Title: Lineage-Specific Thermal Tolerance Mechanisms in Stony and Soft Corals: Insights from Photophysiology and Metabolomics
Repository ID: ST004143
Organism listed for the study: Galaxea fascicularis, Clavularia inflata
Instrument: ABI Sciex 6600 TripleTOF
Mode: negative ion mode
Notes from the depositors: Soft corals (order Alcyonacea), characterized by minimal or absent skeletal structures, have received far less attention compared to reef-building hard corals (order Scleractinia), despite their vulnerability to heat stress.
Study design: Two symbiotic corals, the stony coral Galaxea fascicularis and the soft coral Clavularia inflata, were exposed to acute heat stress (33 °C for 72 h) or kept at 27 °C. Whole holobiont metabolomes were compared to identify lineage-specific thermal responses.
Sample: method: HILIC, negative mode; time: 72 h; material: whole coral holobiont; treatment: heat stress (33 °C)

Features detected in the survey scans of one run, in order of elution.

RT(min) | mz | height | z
3.68 | 570.277 | 3.3e3 | 1
3.68 | 371.228 | 2.8e3 | 1
3.68 | 687.315 | 2.5e3 | 1
3.69 | 257.113 | 4.6e3 | 1
3.69 | 729.310 | 3.3e3 | 1
3.72 | 229.129 | 2.5e4 | 1
3.72 | 292.125 | 3.1e3 | -
3.73 | 332.980 | 3.5e3 | 1
3.73 | 261.122 | 3.2e3 | -
3.74 | 619.285 | 3.4e3 | -
3.74 | 792.500 | 2.9e3 | 1
3.74 | 280.047 | 2.6e3 | -
3.76 | 552.325 | 4.9e3 | 1
3.76 | 599.316 | 3.1e3 | 1
3.76 | 385.240 | 2.5e3 | 1
3.77 | 216.032 | 6.6e3 | -
3.77 | 1131.623 | 4.0e3 | -
3.77 | 1133.636 | 3.4e3 | 1
3.77 | 1139.684 | 2.8e3 | 1
3.77 | 384.224 | 2.6e3 | -
3.78 | 234.043 | 1.3e4 | 1
3.78 | 550.309 | 4.7e3 | 1
3.78 | 1137.677 | 3.1e3 | -
3.79 | 231.061 | 4.1e4 | 1
3.79 | 229.050 | 2.5e3 | -
3.80 | 1051.637 | 2.4e4 | 1
3.80 | 387.222 | 4.2e3 | -
3.80 | 303.064 | 4.1e3 | -
3.80 | 264.968 | 4.1e3 | -
3.80 | 242.076 | 3.7e3 | -
3.81 | 1111.656 | 3.2e4 | 1
3.81 | 166.053 | 1.6e4 | 1
3.81 | 141.016 | 7.7e3 | -
3.81 | 257.059 | 6.8e3 | -
3.81 | 562.176 | 6.4e3 | 1
3.81 | 1109.643 | 6.2e3 | 1
3.81 | 560.195 | 6.2e3 | 1
3.81 | 1049.620 | 4.1e3 | 1
3.81 | 590.207 | 3.7e3 | -
3.81 | 393.135 | 3.7e3 | -
3.81 | 729.240 | 2.9e3 | -
3.81 | 691.353 | 2.8e3 | -
3.81 | 622.267 | 2.5e3 | 1
3.82 | 228.064 | 1.5e4 | -
3.82 | 136.991 | 9.6e3 | -
3.82 | 368.085 | 5.4e3 | 1
3.82 | 106.980 | 5.3e3 | -
3.82 | 470.294 | 5.2e3 | 1
3.82 | 338.075 | 5.1e3 | 1
3.82 | 606.285 | 4.2e3 | 1
3.82 | 627.346 | 4.0e3 | -
3.82 | 265.048 | 3.9e3 | -
3.82 | 79.957 | 3.1e3 | -
3.82 | 1081.792 | 3.0e3 | 1
3.82 | 395.104 | 3.0e3 | -
3.82 | 274.040 | 2.8e3 | -
3.83 | 522.280 | 3.2e4 | 1
3.83 | 431.229 | 1.2e4 | 1
3.83 | 196.062 | 6.5e3 | 1
3.83 | 304.051 | 5.0e3 | -
3.83 | 147.029 | 3.7e3 | -
3.83 | 227.139 | 2.7e3 | -
3.83 | 279.002 | 2.7e3 | 1
3.83 | 197.013 | 2.5e3 | -
3.84 | 1025.622 | 2.1e4 | 1
3.84 | 1085.641 | 1.9e4 | 1
3.84 | 619.308 | 1.5e4 | 1
3.84 | 1023.605 | 1.1e4 | 1
3.84 | 1083.627 | 9.5e3 | 1
3.84 | 219.004 | 5.2e3 | -
3.84 | 259.059 | 4.8e3 | -
3.84 | 403.199 | 2.8e3 | -
3.84 | 294.980 | 2.6e3 | -
3.84 | 200.165 | 2.5e3 | -
3.85 | 510.316 | 1.2e4 | 1
3.85 | 159.014 | 7.4e3 | 1
3.85 | 454.274 | 2.5e3 | -
3.86 | 200.056 | 4.0e3 | -
3.86 | 231.134 | 3.1e3 | -
3.86 | 788.417 | 2.8e3 | 1
3.87 | 508.301 | 1.3e4 | 1
3.87 | 220.995 | 5.7e3 | 1
3.88 | 61.988 | 2.9e4 | -
3.88 | 413.103 | 2.9e4 | 1
3.88 | 386.084 | 6.7e3 | 1
3.88 | 681.311 | 4.1e3 | 1
3.88 | 200.055 | 3.4e3 | -
3.89 | 597.303 | 1.5e4 | 1
3.91 | 548.296 | 2.3e4 | 1
3.92 | 828.480 | 7.6e3 | 1
3.92 | 169.061 | 3.9e3 | -
3.92 | 482.285 | 3.6e3 | 1
3.92 | 318.993 | 2.8e3 | -
3.94 | 989.673 | 5.6e3 | 1
3.95 | 571.286 | 9.9e3 | -
3.95 | 711.435 | 3.7e3 | 1
3.96 | 705.329 | 4.3e3 | 1
3.97 | 401.238 | 9.9e3 | 1
3.97 | 274.992 | 2.5e3 | -
3.99 | 215.114 | 3.8e3 | -
